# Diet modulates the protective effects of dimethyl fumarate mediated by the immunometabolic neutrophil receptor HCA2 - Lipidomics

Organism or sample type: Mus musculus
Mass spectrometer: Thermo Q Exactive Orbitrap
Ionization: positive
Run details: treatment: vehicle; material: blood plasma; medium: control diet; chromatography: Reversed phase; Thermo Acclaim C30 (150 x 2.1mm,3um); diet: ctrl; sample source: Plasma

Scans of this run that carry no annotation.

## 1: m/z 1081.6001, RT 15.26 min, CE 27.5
25-100%	91.9493 / 91.9554 / 626.5833 / 750.5757 / 809.6472
0-25%	110.9065 / 506.2368 / 546.0220

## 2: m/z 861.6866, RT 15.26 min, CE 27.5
25-100%	91.9529 / 146.9822 / 678.6188 / 802.6026
0-25%	86.0968 / 151.9874 / 334.6617 / 617.5697 / 662.8091 / 764.3678

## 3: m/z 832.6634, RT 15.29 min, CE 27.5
25-100%	832.6665
0-25%	88.9606 / 91.9508 / 97.8605 / 135.1540 / 184.0741 / 350.9000 / 682.5177

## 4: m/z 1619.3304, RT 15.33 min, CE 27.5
25-100%	626.5886 / 627.5916 / 750.5837 / 751.5891
0-25%	131.3136 / 146.9817 / 192.4953 / 238.2276 / 247.5215 / 266.3931

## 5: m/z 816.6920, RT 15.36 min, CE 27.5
25-100%	184.0740
0-25%	86.0967 / 185.0776

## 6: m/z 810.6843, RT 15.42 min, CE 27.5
25-100%	86.0966 / 146.9820 / 184.0739 / 627.5919 / 751.5845
0-25%	87.1002 / 91.9521 / 120.0428 / 264.2688 / 626.5870

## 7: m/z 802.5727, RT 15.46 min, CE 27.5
25-100%	184.0739 / 802.5723
0-25%	86.0967 / 91.9524 / 124.9386 / 167.9799 / 185.0776 / 185.9901 / 186.0789 / 224.0076

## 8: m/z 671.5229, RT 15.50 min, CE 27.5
25-100%	671.5237
0-25%	91.9472 / 91.9528 / 473.3275 / 485.3275 / 529.3868 / 567.4413 / 585.4464 / 615.4653 / 635.4769

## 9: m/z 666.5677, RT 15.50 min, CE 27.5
25-100%	91.9513 / 97.9300 / 314.2883 / 481.1333 / 523.3876

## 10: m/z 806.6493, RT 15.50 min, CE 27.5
25-100%	806.6505
0-25%	91.9528 / 184.0739 / 387.2922 / 644.5944

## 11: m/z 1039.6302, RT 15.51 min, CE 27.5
25-100%	91.9506 / 652.6038 / 776.5948 / 835.6578
0-25%	86.0967 / 91.9557 / 116.9392 / 394.0371 / 439.6809 / 577.6461

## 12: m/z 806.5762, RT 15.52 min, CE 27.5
25-100%	184.0740
0-25%	91.9487 / 91.9549 / 387.2896 / 626.5883

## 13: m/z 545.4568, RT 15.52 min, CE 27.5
25-100%	91.9516 / 545.4588
0-25%	51.9618 / 52.9744 / 63.9683 / 66.0197 / 148.1959 / 231.2910 / 506.3387 / 541.7708

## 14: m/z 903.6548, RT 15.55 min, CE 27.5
25-100%	652.6026 / 776.5956
0-25%	86.0966 / 91.9513 / 146.9824 / 184.0741 / 185.0747 / 281.0068 / 599.3778 / 835.6702

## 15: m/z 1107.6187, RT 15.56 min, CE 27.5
25-100%	91.9496 / 652.6044 / 776.5909 / 835.6677
0-25%	86.0966 / 88.0272 / 552.9895 / 656.8048

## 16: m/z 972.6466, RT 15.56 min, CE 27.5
25-100%	91.9512 / 652.5984 / 653.6053 / 777.5925
0-25%	89.0599 / 247.1896 / 309.2815 / 454.3697 / 625.9140 / 783.7850

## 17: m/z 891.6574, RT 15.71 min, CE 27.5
25-100%	91.9507 / 146.9824 / 640.6022 / 764.5959
0-25%	86.0968 / 823.6689 / 860.4835

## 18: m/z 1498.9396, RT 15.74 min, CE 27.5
25-100%	144.0668 / 186.0776 / 204.0863 / 264.2708 / 850.4609
0-25%	138.0554 / 183.1961 / 203.9992 / 530.1392 / 744.4106

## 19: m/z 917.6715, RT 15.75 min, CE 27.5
25-100%	666.6165 / 790.6094
0-25%	86.0969 / 91.9483 / 91.9542 / 146.9822 / 298.3625 / 652.5908 / 688.4081 / 849.6830

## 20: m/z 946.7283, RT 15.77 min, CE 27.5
25-100%	91.9515 / 337.2748 / 392.2935
0-25%	127.9688 / 195.1031 / 219.1758 / 436.3649 / 643.4064 / 779.7800 / 873.4702

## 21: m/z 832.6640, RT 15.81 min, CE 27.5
25-100%	184.0742 / 832.6655
0-25%	86.0968 / 91.9515 / 649.5139

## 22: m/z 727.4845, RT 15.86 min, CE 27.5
25-100%	91.9486 / 493.4939 / 508.0934 / 686.4331 / 727.4810
0-25%	58.9982 / 59.9389 / 103.0934 / 368.1154

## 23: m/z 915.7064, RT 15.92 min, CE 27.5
25-100%	91.9532 / 635.4670 / 915.7075
0-25%	222.1486 / 319.2263 / 470.9932 / 556.9234 / 598.9006 / 619.4664 / 637.4837

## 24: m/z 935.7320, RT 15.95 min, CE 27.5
25-100%	655.4930 / 935.7370
0-25%	71.9037 / 91.9483 / 91.9543 / 152.1695 / 182.8183 / 185.1731 / 337.2380 / 933.8344

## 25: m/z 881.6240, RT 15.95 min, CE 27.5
25-100%	86.0965 / 91.9511 / 640.5980 / 764.5955
0-25%	184.0753 / 266.3158 / 310.2892 / 513.2555 / 634.8272 / 823.6504

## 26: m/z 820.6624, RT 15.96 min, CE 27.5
25-100%	184.0742 / 820.6653
0-25%	91.9475 / 91.9529 / 100.0089 / 168.1463 / 208.0068 / 252.9877 / 435.4062

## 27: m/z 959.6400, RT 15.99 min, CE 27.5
25-100%	640.6025 / 764.5955
0-25%	84.9546 / 86.0967 / 91.9490 / 91.9551 / 146.9825 / 600.5981 / 611.2078 / 823.6678

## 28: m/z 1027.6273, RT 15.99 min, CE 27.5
25-100%	640.6025 / 764.5963 / 823.6686
0-25%	86.0966 / 91.9518 / 146.9821 / 600.6090 / 720.7181 / 764.4709 / 836.0253

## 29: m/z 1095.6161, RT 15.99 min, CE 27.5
25-100%	640.6007 / 764.5962 / 823.6693
0-25%	86.0967 / 91.9509 / 146.9828 / 153.9295 / 310.8828 / 597.1248 / 764.4727

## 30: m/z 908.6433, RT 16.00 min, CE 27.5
25-100%	86.0968 / 91.9494 / 640.6039 / 764.5925
0-25%	91.9553 / 117.9105 / 146.9823 / 380.3584 / 823.6711 / 899.2533

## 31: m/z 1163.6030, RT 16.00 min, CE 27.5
25-100%	91.9496 / 640.6036 / 764.5942 / 823.6686
0-25%	86.0967 / 314.9681 / 423.0410 / 500.9643 / 517.9120 / 535.6885

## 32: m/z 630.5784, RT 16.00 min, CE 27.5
25-100%	630.5812
0-25%	74.0326 / 91.9525 / 127.8279 / 262.2537 / 430.2496 / 468.2977

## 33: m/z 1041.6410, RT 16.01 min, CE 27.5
25-100%	91.9506 / 640.6037 / 764.5952 / 823.6573
0-25%	86.0967 / 117.8869 / 146.9818 / 309.2812 / 312.8943 / 666.1451

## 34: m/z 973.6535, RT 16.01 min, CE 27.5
25-100%	86.0963 / 91.9523 / 640.6024 / 764.5974 / 823.6639
0-25%	146.9815 / 241.9509 / 266.1115 / 299.9116 / 671.0008

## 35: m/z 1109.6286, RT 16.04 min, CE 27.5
25-100%	91.9534 / 640.6009 / 764.5974 / 823.6558
0-25%	89.0598 / 118.8870 / 128.0199 / 146.9821 / 196.1764 / 641.9953

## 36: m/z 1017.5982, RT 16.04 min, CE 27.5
25-100%	91.9532 / 640.5998 / 764.5886 / 823.6661
0-25%	86.0970 / 396.1761 / 742.5516

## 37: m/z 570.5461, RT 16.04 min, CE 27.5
25-100%	57.0703 / 67.0546 / 71.0858 / 81.0703 / 83.0857 / 85.1014 / 91.9491 / 95.0858 / 149.1325 / 570.5493

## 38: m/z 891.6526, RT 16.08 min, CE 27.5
25-100%	640.6021 / 764.5945
0-25%	84.9550 / 86.0966 / 91.9486 / 146.9821 / 823.6686

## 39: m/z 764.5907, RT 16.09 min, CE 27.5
25-100%	91.9537 / 146.9830 / 640.6026
0-25%	65.9580 / 191.1568 / 457.3559 / 552.5768 / 644.3342 / 678.2955

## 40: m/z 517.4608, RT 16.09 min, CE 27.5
25-100%	517.4635
0-25%	57.0703 / 91.9484 / 91.9543 / 191.1068 / 247.1707 / 265.1817 / 289.0972 / 351.1901 / 467.7408

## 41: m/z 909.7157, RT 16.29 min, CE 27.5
25-100%	91.9485 / 91.9544 / 335.2202 / 653.4783 / 909.7216
0-25%	111.8559 / 466.2697 / 581.1790 / 629.4744 / 630.7876

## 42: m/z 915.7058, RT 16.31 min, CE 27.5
25-100%	91.9485 / 91.9544 / 635.4653 / 915.7068
0-25%	80.9827 / 81.0982 / 236.7686 / 317.2087 / 621.4885 / 836.1513

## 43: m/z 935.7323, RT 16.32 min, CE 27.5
25-100%	91.9490 / 91.9552 / 935.7344
0-25%	96.1189 / 108.9507 / 110.9096 / 135.9515 / 243.9140 / 655.4951 / 756.4423

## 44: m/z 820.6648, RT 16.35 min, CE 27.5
25-100%	820.6665
0-25%	91.9486 / 91.9545 / 184.0744 / 365.8121

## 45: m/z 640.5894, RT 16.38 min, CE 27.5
25-100%	73.9011 / 91.9517 / 154.9489 / 395.9588 / 463.0081 / 470.7298

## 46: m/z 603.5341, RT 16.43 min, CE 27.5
25-100%	603.5309
0-25%	50.2462 / 71.4984 / 89.8224 / 91.9533 / 183.4011 / 321.5138 / 474.7781

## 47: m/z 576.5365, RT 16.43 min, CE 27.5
25-100%	88.9796 / 91.9534 / 147.9024 / 178.9052 / 189.2269 / 299.1347 / 308.2088 / 472.5172 / 572.4909

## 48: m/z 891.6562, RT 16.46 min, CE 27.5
25-100%	86.0966 / 640.5963 / 764.5911 / 823.6594
0-25%	73.0643 / 146.9827 / 419.0956 / 520.3926 / 611.4537 / 837.0917

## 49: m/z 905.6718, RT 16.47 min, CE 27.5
25-100%	91.9514 / 184.0734 / 329.2437 / 654.6180 / 778.6075
0-25%	86.0968 / 146.9823 / 485.3004 / 768.0999 / 837.6750

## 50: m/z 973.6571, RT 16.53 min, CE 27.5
25-100%	91.9502 / 654.6199 / 778.6104
0-25%	86.0971 / 98.0349 / 142.1838 / 331.0843 / 388.0135 / 415.6780 / 444.9037

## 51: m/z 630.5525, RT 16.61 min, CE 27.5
25-100%	264.2695
0-25%	252.2694 / 282.2800

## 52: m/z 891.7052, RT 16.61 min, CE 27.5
25-100%	91.9486 / 91.9544 / 640.5983 / 764.5925 / 891.7060
0-25%	86.0966 / 112.0276 / 386.0880 / 446.1197 / 594.7378

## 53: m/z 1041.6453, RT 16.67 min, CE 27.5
25-100%	91.9492 / 654.6157 / 778.6111 / 837.6777
0-25%	78.9942 / 86.0967 / 144.8158 / 146.9820 / 369.4003 / 785.0450

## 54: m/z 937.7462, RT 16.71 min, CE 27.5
25-100%	337.2362 / 655.4966 / 937.7504
0-25%	91.9482 / 91.9542 / 305.9818 / 425.9550 / 565.3209 / 657.5075 / 832.5300

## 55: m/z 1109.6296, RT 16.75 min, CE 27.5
25-100%	91.9515 / 654.6172 / 778.6105 / 837.6832
0-25%	86.0967 / 146.9824 / 836.9731 / 970.0003 / 1059.2993

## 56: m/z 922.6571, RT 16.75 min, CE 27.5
25-100%	86.0967 / 91.9527 / 654.6174 / 778.6086
0-25%	123.0155 / 142.8465 / 146.9827 / 184.0730 / 535.3914 / 837.6819

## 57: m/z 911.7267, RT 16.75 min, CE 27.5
25-100%	91.9491 / 337.2364 / 911.7321
0-25%	109.8507 / 631.4919 / 655.4870 / 813.1499

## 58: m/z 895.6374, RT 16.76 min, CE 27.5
25-100%	91.9495 / 654.6165 / 778.6099
0-25%	86.0968 / 91.9557 / 139.9592 / 146.9824 / 184.0737 / 239.1761 / 837.6833

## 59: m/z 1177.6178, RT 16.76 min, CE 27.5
25-100%	86.0967 / 91.9508 / 654.6190 / 778.6107 / 837.6813
0-25%	146.9828 / 468.7411 / 507.5987 / 651.4355 / 935.9350

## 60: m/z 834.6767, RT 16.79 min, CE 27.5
25-100%	91.9540 / 184.0738 / 834.6794
0-25%	91.9480 / 181.0622 / 185.8299 / 522.8182 / 729.9099 / 754.0004 / 783.6859

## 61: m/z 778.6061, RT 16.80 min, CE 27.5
25-100%	91.9501 / 146.9824 / 654.6183
0-25%	82.0525 / 184.0749

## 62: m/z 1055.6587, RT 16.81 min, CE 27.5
25-100%	91.9521 / 654.6161 / 778.6091 / 837.6788
0-25%	86.0965 / 185.9273 / 444.5368 / 462.0166 / 462.3653

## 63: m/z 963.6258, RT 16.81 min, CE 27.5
25-100%	86.0964 / 91.9498 / 91.9558 / 184.0735 / 654.6168 / 778.6036
0-25%	146.9823 / 413.4568 / 502.6971 / 507.6832

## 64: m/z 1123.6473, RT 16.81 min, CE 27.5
25-100%	86.0965 / 91.9486 / 91.9544 / 654.6181 / 778.6134 / 837.6707
0-25%	280.1853 / 461.9123 / 661.0726 / 1055.2229

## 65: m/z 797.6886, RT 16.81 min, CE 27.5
25-100%	184.0738
0-25%	56.9433 / 86.0970 / 91.9486 / 91.9549 / 264.2693 / 276.1228 / 380.1007 / 587.6344

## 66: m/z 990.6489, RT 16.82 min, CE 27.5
25-100%	91.9524 / 146.9820 / 654.6170 / 778.6048 / 837.6775
0-25%	97.1226 / 385.9146

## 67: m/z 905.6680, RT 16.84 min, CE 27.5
25-100%	654.6181 / 778.6111
0-25%	86.0967 / 91.9529 / 146.9821 / 184.0735 / 837.6852

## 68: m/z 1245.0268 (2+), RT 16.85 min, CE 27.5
25-100%	654.6185 / 778.6120 / 779.6135 / 837.6859
0-25%	477.9955 / 655.6213 / 793.6632 / 838.6918 / 1268.2756 / 2445.1609

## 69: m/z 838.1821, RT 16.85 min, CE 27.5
25-100%	86.0967 / 146.9823 / 654.6180 / 655.6204 / 778.6114
0-25%	91.9489 / 91.9545 / 614.6291 / 779.6195

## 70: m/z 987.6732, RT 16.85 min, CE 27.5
25-100%	91.9512 / 654.6149 / 778.6121
0-25%	86.0965 / 282.2816 / 309.2752 / 460.3382 / 711.0167 / 766.8737 / 837.6733

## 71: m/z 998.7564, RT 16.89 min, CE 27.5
25-100%	91.9522 / 361.2756
0-25%	150.1385 / 219.1756 / 261.8271 / 420.3293 / 694.3211 / 889.0129 / 896.9847 / 935.3216

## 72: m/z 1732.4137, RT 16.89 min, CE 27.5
25-100%	654.6180 / 655.6228 / 778.6091 / 779.6113
0-25%	533.2951 / 604.5717 / 819.7186 / 837.6854 / 838.6890 / 928.2828

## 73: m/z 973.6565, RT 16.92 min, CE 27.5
25-100%	654.6177 / 778.6119
0-25%	86.0969 / 91.9514 / 146.9824 / 211.7529 / 416.4381 / 837.6797

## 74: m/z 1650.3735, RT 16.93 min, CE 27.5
25-100%	654.6204 / 655.6247 / 778.6057 / 779.6131
0-25%	217.8361 / 413.8696 / 422.6095 / 774.2250 / 837.6912 / 911.3283

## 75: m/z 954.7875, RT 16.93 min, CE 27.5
25-100%	91.9534 / 257.8290 / 359.7593 / 411.0958 / 587.2014
0-25%	85.0980

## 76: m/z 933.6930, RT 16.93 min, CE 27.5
25-100%	91.9529 / 448.0176 / 569.9773 / 921.3455
0-25%	96.0436

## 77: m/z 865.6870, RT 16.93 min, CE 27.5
25-100%	91.9534 / 551.0401 / 704.0995 / 779.6887 / 865.6804
0-25%	110.0454 / 283.1404 / 581.0546

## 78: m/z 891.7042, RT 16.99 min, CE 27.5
25-100%	91.9498 / 184.0737 / 891.7078
0-25%	71.0228 / 99.0784 / 318.6676 / 609.4554 / 611.4693 / 613.4763 / 653.8262

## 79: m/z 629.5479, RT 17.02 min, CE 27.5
25-100%	82.9578 / 91.9519 / 200.2455 / 257.2899 / 517.1174 / 629.5493
0-25%	60.0080

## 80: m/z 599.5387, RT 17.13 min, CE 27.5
25-100%	91.9503 / 599.5403
0-25%	71.9748 / 95.0861 / 99.9656 / 123.1176 / 404.3531 / 553.2285

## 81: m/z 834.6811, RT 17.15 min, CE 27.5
25-100%	184.0740 / 834.6816
0-25%	58.9940 / 91.9484 / 91.9543 / 231.9944 / 328.3474 / 367.6751 / 490.6507

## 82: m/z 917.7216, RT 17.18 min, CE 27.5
25-100%	917.7245
0-25%	86.0969 / 91.9492 / 91.9546 / 317.2097 / 439.4879 / 635.4631 / 637.4792 / 734.6108 / 751.2241

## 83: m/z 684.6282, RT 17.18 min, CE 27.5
25-100%	684.6302
0-25%	76.0695 / 91.9521 / 133.8665 / 143.0528 / 295.1143 / 321.0272 / 673.9968

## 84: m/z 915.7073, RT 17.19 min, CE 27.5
25-100%	317.2104 / 635.4701 / 915.7092
0-25%	66.9856 / 91.9475 / 91.9539 / 109.0221 / 517.0616 / 630.2477 / 637.4875

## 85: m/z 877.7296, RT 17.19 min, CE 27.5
25-100%	91.9515 / 95.0861 / 177.1665 / 184.0734 / 259.2075 / 280.9000 / 432.0892 / 547.4363 / 746.4425 / 834.0483

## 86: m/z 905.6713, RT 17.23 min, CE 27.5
25-100%	86.0966 / 91.9541 / 654.6158 / 778.6102
0-25%	91.9481 / 146.9824 / 224.8845 / 273.2299 / 351.2371 / 377.0110

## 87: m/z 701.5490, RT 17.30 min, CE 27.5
25-100%	91.9496 / 333.2060 / 701.5441
0-25%	78.0840 / 120.9003 / 261.2212 / 451.9474 / 545.7010

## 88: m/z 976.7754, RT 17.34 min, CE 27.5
25-100%	71.0859 / 85.1015 / 91.9535 / 307.9044 / 460.4397 / 477.9960 / 617.5864 / 715.4645 / 941.8721

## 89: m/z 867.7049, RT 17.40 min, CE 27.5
25-100%	91.9530 / 184.0737 / 867.7036
0-25%	319.2291 / 373.6716 / 449.3188 / 468.8586 / 594.1207 / 649.1753 / 792.0568

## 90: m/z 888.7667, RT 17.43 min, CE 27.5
25-100%	91.9514
0-25%	68.0653 / 77.0115 / 326.0771 / 381.2212 / 398.7468 / 599.5018

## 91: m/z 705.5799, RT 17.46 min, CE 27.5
25-100%	705.5792
0-25%	68.0401 / 132.0124 / 209.8259 / 501.7748 / 524.3860 / 577.6937

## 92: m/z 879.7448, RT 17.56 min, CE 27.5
25-100%	83.0856 / 91.9483 / 91.9531 / 95.0860 / 137.1329 / 184.0734 / 221.1867 / 597.4859 / 758.8016 / 813.9390

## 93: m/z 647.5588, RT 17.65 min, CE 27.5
25-100%	91.9480 / 91.9533 / 647.5631
0-25%	71.0860 / 85.1014 / 265.2291

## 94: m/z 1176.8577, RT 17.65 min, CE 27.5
25-100%	91.9528 / 184.0741
0-25%	86.0966 / 347.7517

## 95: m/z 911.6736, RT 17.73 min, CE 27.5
25-100%	289.1778 / 911.6746
0-25%	73.9007 / 91.9490 / 91.9553 / 147.1335 / 599.2170 / 607.4340 / 631.4348 / 645.4869

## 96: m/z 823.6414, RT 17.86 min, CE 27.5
25-100%	91.9514 / 823.6432
0-25%	352.8495 / 490.2054 / 583.1778 / 733.8410 / 782.4769 / 787.2138

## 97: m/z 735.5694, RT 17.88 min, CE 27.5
25-100%	91.9493 / 367.2260 / 735.5750
0-25%	91.9553 / 278.2813 / 349.2159 / 527.4453 / 540.0222 / 573.7423 / 588.8458

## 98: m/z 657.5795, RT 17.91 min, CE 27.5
25-100%	657.5818
0-25%	82.9970 / 91.9499 / 176.1367 / 235.1670 / 368.2869 / 400.7019 / 475.0303

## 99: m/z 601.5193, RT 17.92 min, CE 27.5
25-100%	67.0546 / 81.0702 / 83.0859 / 91.9501 / 94.0278 / 95.0860 / 109.1017 / 198.0890 / 278.0088 / 601.5264

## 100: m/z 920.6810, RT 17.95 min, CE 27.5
25-100%	91.9488 / 91.9550 / 240.9664 / 282.7152 / 329.6841 / 487.5926 / 618.4501 / 638.4776 / 817.2722 / 887.4014
